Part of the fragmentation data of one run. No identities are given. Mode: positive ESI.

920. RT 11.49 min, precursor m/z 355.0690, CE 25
109.0220 / 20
113.9702 / 19
285.0066 / 36
355.0687 / 100

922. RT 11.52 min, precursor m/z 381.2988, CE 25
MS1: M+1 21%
190.7921 / 6
245.8094 / 5
315.3363 / 6
381.2997 / 100

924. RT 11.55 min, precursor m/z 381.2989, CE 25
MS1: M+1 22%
119.1619 / 7
273.1876 / 8
287.0853 / 8
304.1852 / 6
304.7467 / 6
369.0771 / 8
381.2994 / 100

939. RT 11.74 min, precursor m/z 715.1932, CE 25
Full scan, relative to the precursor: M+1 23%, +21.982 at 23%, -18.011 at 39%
107.8541 / 16
114.1414 / 19
115.0437 / 18
121.0282 / 99
158.0317 / 23
186.9443 / 17
256.8691 / 20
369.0881 / 19
373.0901 / 17
527.5898 / 20
697.1851 / 100

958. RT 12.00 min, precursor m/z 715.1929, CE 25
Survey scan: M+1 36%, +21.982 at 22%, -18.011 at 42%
121.0278 / 100
132.1476 / 16
226.7809 / 26
254.8038 / 16
273.2926 / 17
300.8156 / 16
300.8364 / 16
331.8219 / 16
457.7727 / 14
482.0525 / 18
491.4220 / 17
561.2740 / 21
568.0005 / 18
697.1848 / 89
708.7510 / 17

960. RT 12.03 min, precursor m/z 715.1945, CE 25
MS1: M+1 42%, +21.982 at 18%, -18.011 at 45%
112.1188 / 14
121.0281 / 100
180.8071 / 15
188.8295 / 15
368.9036 / 14
401.2486 / 15
697.1880 / 87

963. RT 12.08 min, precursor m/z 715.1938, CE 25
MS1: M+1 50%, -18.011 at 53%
121.0281 / 88
140.0804 / 14
200.1644 / 16
237.7549 / 18
354.6656 / 16
365.7429 / 14
414.9510 / 13
428.3788 / 13
455.7874 / 16
562.5238 / 15
694.9166 / 18
697.1857 / 100

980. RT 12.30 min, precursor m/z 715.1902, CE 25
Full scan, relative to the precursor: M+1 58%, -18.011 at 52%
121.0282 / 100
184.8499 / 13
246.8376 / 14
281.3513 / 14
306.9198 / 14
424.4652 / 14
464.9601 / 17
479.8950 / 16
596.2960 / 15
697.1834 / 99

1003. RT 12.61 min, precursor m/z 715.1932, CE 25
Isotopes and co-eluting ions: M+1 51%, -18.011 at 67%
110.1434 / 14
121.0280 / 95
133.0759 / 16
141.0770 / 13
267.8995 / 16
302.1028 / 13
336.8630 / 14
455.4159 / 15
501.1054 / 15
599.0394 / 20
697.1833 / 100

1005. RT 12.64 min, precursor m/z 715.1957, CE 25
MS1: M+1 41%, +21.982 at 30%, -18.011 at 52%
113.9380 / 12
121.0280 / 83
274.8939 / 13
384.3726 / 13
697.1857 / 100

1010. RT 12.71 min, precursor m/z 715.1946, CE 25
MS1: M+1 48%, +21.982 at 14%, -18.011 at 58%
107.9354 / 11
118.9506 / 11
121.0281 / 78
165.0221 / 12
182.1281 / 12
216.1497 / 11
407.8937 / 14
415.6594 / 12
558.2686 / 13
697.1831 / 100

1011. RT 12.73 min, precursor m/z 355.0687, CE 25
141.8761 / 15
171.0194 / 16
218.8458 / 16
268.8842 / 17
285.0090 / 31
345.0623 / 23
355.0693 / 100

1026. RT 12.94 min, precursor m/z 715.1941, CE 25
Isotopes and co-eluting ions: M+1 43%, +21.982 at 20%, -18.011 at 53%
121.0280 / 100
127.9658 / 15
149.1525 / 15
165.9301 / 17
281.0585 / 15
293.1797 / 15
499.5929 / 14
579.5160 / 17
641.4349 / 17
697.1813 / 97

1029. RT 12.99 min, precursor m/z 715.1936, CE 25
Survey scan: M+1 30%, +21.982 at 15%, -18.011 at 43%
121.0281 / 77
121.8742 / 11
164.8344 / 13
169.9485 / 12
179.8207 / 12
191.9136 / 12
207.7535 / 12
224.2186 / 12
262.0771 / 13
330.0143 / 14
521.2441 / 14
697.1808 / 100

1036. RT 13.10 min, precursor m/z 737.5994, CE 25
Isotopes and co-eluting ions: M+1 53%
116.1070 / 24
159.9657 / 12
242.9547 / 15
339.2735 / 13
461.3845 / 13
475.3915 / 15
545.5928 / 13
583.5167 / 13
607.8881 / 18
737.6049 / 100

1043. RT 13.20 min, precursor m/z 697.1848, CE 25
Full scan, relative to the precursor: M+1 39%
121.0278 / 100
125.8998 / 15
129.8877 / 20
193.1443 / 17
238.7488 / 21
302.8578 / 17
487.9482 / 20
553.8518 / 17
649.5451 / 20
697.1826 / 48

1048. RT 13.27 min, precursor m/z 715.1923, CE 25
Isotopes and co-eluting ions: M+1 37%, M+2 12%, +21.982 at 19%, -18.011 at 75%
113.1229 / 10
121.0280 / 90
143.9497 / 11
200.9046 / 11
207.8026 / 12
213.0214 / 11
314.0320 / 14
354.4133 / 12
411.4778 / 13
531.7302 / 11
556.1868 / 11
697.1846 / 100
698.3635 / 11

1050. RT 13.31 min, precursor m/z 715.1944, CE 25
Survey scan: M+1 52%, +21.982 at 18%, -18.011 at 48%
105.9565 / 11
117.1264 / 11
117.9059 / 13
121.0280 / 76
177.8064 / 11
182.0178 / 11
213.9230 / 12
248.0315 / 11
330.8382 / 15
447.4044 / 13
697.1851 / 100

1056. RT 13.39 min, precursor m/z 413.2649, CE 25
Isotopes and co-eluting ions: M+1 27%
121.8598 / 11
268.7400 / 12
272.9746 / 13
303.9999 / 12
321.7963 / 13
322.1051 / 12
332.6833 / 14
344.9884 / 13
348.8138 / 11
359.9547 / 13
413.2650 / 100

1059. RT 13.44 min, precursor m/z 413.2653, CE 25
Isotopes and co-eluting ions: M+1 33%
157.0041 / 11
241.1103 / 10
361.7982 / 9
413.2655 / 100

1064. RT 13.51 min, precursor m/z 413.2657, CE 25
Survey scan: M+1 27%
108.1403 / 11
108.9305 / 10
157.8763 / 10
240.1825 / 9
393.8395 / 10
413.2661 / 100

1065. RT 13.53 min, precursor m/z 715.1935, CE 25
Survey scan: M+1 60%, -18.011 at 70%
121.0280 / 85
283.7900 / 13
424.0005 / 12
465.8425 / 12
510.9531 / 12
553.7380 / 12
697.1820 / 100
707.8694 / 13

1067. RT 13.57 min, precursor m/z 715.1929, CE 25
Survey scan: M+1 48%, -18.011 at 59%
121.0280 / 100
233.1544 / 15
312.1587 / 15
319.7437 / 18
328.7287 / 18
437.0013 / 15
444.1013 / 14
534.5532 / 13
613.9041 / 16
643.2120 / 13
697.1837 / 95

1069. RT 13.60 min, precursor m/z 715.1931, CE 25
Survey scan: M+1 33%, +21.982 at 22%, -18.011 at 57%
112.0974 / 12
121.0281 / 100
239.7542 / 11
248.9908 / 11
332.2825 / 10
528.4824 / 12
619.5295 / 11
649.6290 / 13
697.1840 / 82

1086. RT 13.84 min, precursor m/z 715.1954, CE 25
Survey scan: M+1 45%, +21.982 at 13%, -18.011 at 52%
121.0280 / 82
130.9351 / 11
170.0495 / 12
175.8510 / 11
185.8482 / 12
217.1741 / 12
269.2843 / 12
384.4400 / 12
442.5232 / 12
482.1186 / 15
557.4575 / 12
697.1822 / 100

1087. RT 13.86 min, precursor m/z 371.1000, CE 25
129.8939 / 37
131.9736 / 42
213.0896 / 38
220.9990 / 39
304.6911 / 38
345.0618 / 41
355.0731 / 100
371.1013 / 79

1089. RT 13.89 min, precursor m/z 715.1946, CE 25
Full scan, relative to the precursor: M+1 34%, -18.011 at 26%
113.9546 / 13
121.0282 / 86
125.1043 / 13
167.0667 / 13
185.0576 / 12
246.8432 / 13
356.3271 / 10
396.9828 / 14
411.9926 / 13
460.0447 / 14
469.2832 / 13
510.1541 / 15
559.4420 / 12
697.1832 / 100

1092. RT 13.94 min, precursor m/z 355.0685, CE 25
150.0225 / 16
234.0913 / 17
285.0112 / 27
335.0211 / 17
339.3985 / 17
345.0684 / 19
355.0693 / 100

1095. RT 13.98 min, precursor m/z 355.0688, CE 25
101.8888 / 16
164.8410 / 21
225.0555 / 16
285.0105 / 33
318.0558 / 24
345.0638 / 21
348.8608 / 16
355.0686 / 100

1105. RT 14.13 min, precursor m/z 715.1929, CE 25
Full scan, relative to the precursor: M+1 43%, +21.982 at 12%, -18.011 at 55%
121.0278 / 59
218.9776 / 12
314.9041 / 14
445.4628 / 13
492.0381 / 15
541.4932 / 11
579.3542 / 17
697.1830 / 100
707.3570 / 16

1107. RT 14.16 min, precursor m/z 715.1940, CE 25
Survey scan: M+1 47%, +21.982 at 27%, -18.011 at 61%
103.0631 / 12
121.0281 / 95
155.1247 / 12
194.2381 / 14
228.0038 / 13
244.8972 / 14
292.8461 / 13
318.8232 / 13
431.3948 / 12
437.7086 / 13
522.7459 / 12
603.4310 / 16
697.1848 / 100

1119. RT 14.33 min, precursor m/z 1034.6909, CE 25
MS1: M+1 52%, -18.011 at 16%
112.8598 / 56
112.9918 / 65
148.0383 / 50
173.0859 / 54
176.1371 / 61
205.0282 / 52
224.1764 / 61
240.8256 / 58
303.2076 / 56
370.1029 / 52
553.1511 / 69
554.7006 / 50
797.9572 / 61
964.8572 / 59
1034.6841 / 100

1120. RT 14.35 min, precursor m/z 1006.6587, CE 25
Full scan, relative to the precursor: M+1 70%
102.9353 / 83
103.0599 / 77
108.0761 / 76
127.1441 / 75
175.1338 / 75
344.1458 / 90
352.9028 / 87
447.5351 / 77
550.1097 / 81
875.9589 / 100

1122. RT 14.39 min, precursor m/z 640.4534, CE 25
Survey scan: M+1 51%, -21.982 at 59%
148.8236 / 4
150.0364 / 4
193.7764 / 4
226.7432 / 3
231.9296 / 3
255.7658 / 4
294.7176 / 4
386.4666 / 5
492.5782 / 5
493.7380 / 4
640.4528 / 100

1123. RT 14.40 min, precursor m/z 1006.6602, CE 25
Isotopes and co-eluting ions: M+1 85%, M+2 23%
239.2298 / 74
253.1570 / 78
281.1629 / 78
351.7549 / 86
455.0357 / 90
550.6511 / 100
608.8102 / 95
895.7917 / 72

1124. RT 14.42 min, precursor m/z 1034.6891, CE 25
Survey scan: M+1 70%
100.0795 / 75
190.1609 / 58
290.1921 / 93
312.8247 / 79
366.0148 / 79
386.7607 / 60
399.7314 / 63
511.7920 / 78
546.5992 / 66
557.2916 / 72
721.8450 / 68
863.2678 / 77
916.3138 / 71
1034.6981 / 100

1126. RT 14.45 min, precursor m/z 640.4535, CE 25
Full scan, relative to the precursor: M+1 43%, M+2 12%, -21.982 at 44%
213.8895 / 4
251.0821 / 3
399.7597 / 3
463.4602 / 3
492.4710 / 3
621.1447 / 5
640.4534 / 100

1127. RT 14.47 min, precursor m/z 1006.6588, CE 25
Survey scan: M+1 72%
108.9679 / 99
126.0139 / 79
210.0889 / 84
227.7994 / 81
366.8713 / 87
529.5327 / 98
661.8995 / 88
683.8709 / 100
757.8228 / 96
882.1718 / 89

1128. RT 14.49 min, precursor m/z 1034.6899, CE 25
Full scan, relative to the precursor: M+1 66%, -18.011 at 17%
108.2778 / 79
157.6032 / 83
174.2974 / 97
198.7048 / 99
254.6435 / 87
272.6320 / 100
303.3511 / 92
488.1356 / 95
594.6871 / 100

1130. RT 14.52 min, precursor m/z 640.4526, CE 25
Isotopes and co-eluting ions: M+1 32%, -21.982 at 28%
178.8460 / 5
280.9590 / 6
315.7123 / 6
336.3654 / 5
339.8355 / 6
490.4131 / 6
496.4371 / 5
552.6815 / 5
640.4539 / 100

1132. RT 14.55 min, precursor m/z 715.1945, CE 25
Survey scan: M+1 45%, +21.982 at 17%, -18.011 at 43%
121.0281 / 100
142.8322 / 12
307.0167 / 12
312.2070 / 15
345.7504 / 11
361.6806 / 13
389.7694 / 15
460.9513 / 12
493.6853 / 13
591.1115 / 13
614.8350 / 13
624.5917 / 13
697.1830 / 97

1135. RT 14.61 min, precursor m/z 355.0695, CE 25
103.0430 / 11
153.1590 / 17
195.1394 / 14
285.0088 / 33
339.7347 / 14
355.0695 / 100

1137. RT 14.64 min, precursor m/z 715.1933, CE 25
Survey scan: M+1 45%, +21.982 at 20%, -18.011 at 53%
121.0281 / 100
121.8402 / 14
182.9155 / 12
227.2293 / 13
260.2089 / 12
408.4025 / 10
414.4810 / 12
552.3391 / 10
571.1860 / 10
697.1829 / 94

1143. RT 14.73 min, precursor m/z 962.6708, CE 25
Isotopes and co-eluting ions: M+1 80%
213.9681 / 39
259.9069 / 46
263.2935 / 48
293.1245 / 42
295.9083 / 34
320.3377 / 38
422.1897 / 39
532.7048 / 34
539.3118 / 47
540.8721 / 46
566.1974 / 39
590.6249 / 38
799.9172 / 44
882.8765 / 44
884.9120 / 36
962.6611 / 100

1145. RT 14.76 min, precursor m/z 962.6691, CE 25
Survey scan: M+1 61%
172.9857 / 12
208.8290 / 14
236.2054 / 14
245.1816 / 14
371.4073 / 13
442.4492 / 12
527.3046 / 16
962.6655 / 100

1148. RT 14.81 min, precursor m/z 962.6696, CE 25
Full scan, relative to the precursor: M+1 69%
128.8340 / 6
151.8110 / 7
240.2283 / 8
250.8656 / 7
353.3837 / 8
414.7633 / 6
559.0851 / 7
779.3954 / 9
962.6660 / 100

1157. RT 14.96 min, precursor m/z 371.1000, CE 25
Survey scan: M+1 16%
101.8652 / 28
285.0110 / 35
339.8495 / 27
355.0683 / 60
371.0980 / 100

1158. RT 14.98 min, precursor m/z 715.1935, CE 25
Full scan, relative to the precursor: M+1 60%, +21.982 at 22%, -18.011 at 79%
121.0281 / 92
137.9825 / 11
179.1789 / 13
209.9507 / 11
210.1316 / 13
216.9727 / 11
250.2737 / 12
277.0368 / 13
292.6993 / 14
330.3152 / 11
354.6775 / 13
479.9064 / 12
697.1823 / 100

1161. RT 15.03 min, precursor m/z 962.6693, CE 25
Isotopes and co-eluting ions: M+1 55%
107.8839 / 34
112.0909 / 48
178.1330 / 38
180.0492 / 33
201.1393 / 36
285.9294 / 32
285.9397 / 33
343.2859 / 41
349.8995 / 35
364.7992 / 38
452.9833 / 49
612.8857 / 46
636.6538 / 44
815.7986 / 34
962.6663 / 100

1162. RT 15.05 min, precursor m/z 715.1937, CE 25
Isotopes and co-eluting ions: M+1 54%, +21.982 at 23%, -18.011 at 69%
121.0281 / 100
164.9966 / 15
269.7639 / 17
283.7267 / 15
381.9629 / 15
389.8993 / 15
472.4895 / 16
481.6701 / 19
509.8742 / 15
530.8430 / 18
549.9525 / 14
551.2452 / 17
565.5965 / 15
697.1878 / 86

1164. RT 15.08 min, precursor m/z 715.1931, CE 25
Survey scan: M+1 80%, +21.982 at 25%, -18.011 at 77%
121.0279 / 89
125.0131 / 10
178.1181 / 10
277.9642 / 11
303.1984 / 12
334.1245 / 13
363.2081 / 14
455.9314 / 11
486.2784 / 12
497.7692 / 12
522.4094 / 11
697.1835 / 100

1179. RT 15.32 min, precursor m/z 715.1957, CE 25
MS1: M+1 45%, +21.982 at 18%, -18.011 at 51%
120.9278 / 14
121.0280 / 93
146.1273 / 15
160.0597 / 14
246.2764 / 15
258.8868 / 17
260.7987 / 14
313.8621 / 16
320.2029 / 18
381.4064 / 18
411.7803 / 16
433.1184 / 16
538.8549 / 15
618.2938 / 18
625.7411 / 17
650.3746 / 16
668.0754 / 14
690.4895 / 16
697.1810 / 100
712.0207 / 16

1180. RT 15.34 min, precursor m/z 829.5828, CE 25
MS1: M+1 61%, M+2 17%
138.0845 / 80
194.0065 / 100
382.9881 / 96
411.2971 / 95
419.3304 / 98
506.1716 / 95

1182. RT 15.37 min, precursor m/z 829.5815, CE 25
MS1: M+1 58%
107.1345 / 83
248.1789 / 89
315.0240 / 86
408.1633 / 85
444.4688 / 83
473.2715 / 100
489.5495 / 79
566.6990 / 96
588.1531 / 93
629.4069 / 89
685.0915 / 83

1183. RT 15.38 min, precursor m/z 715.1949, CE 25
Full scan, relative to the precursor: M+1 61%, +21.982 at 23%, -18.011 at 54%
121.0278 / 86
149.8648 / 15
197.0012 / 12
265.7151 / 12
297.1357 / 19
366.3531 / 12
410.0412 / 16
450.1010 / 13
461.1153 / 14
520.7447 / 13
538.7061 / 12
607.6291 / 19
697.1831 / 100
713.2168 / 16

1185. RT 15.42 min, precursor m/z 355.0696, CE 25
106.1469 / 16
124.8956 / 14
176.9382 / 18
210.2325 / 14
285.0089 / 26
352.9218 / 16
355.0700 / 100

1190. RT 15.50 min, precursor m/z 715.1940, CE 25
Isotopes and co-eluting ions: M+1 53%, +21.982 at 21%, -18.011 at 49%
101.9107 / 13
117.0196 / 14
119.9429 / 12
121.0280 / 80
130.0205 / 15
207.9616 / 15
314.3239 / 14
679.7360 / 14
697.1807 / 100

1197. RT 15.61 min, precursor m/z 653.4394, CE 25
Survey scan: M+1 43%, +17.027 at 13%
119.0852 / 100
124.2987 / 4
137.6961 / 5
227.5582 / 5
260.5359 / 4
653.4391 / 18

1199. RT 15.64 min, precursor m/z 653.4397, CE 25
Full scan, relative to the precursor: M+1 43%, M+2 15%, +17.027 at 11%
119.0851 / 100
123.0991 / 4
130.8997 / 3
179.0154 / 3
196.9838 / 4
224.0824 / 4
653.4367 / 20

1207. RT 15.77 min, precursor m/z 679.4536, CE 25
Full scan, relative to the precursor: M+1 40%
119.0851 / 100
133.0645 / 28
152.0755 / 7
218.0301 / 7
306.9839 / 9
314.1307 / 8
467.8903 / 8
562.6233 / 7
643.4355 / 7
645.8608 / 8
679.4545 / 36

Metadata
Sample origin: Hevea collina
Instrument: Thermo LTQ XL
Run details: material: latex; method: positive mode, reversed phase C18; chromatography: Reversed phase; CERI L-column3 C18 Metal-Free column (100 x 2mm, 2µm); species: H. collina; sample source: Latex
Study: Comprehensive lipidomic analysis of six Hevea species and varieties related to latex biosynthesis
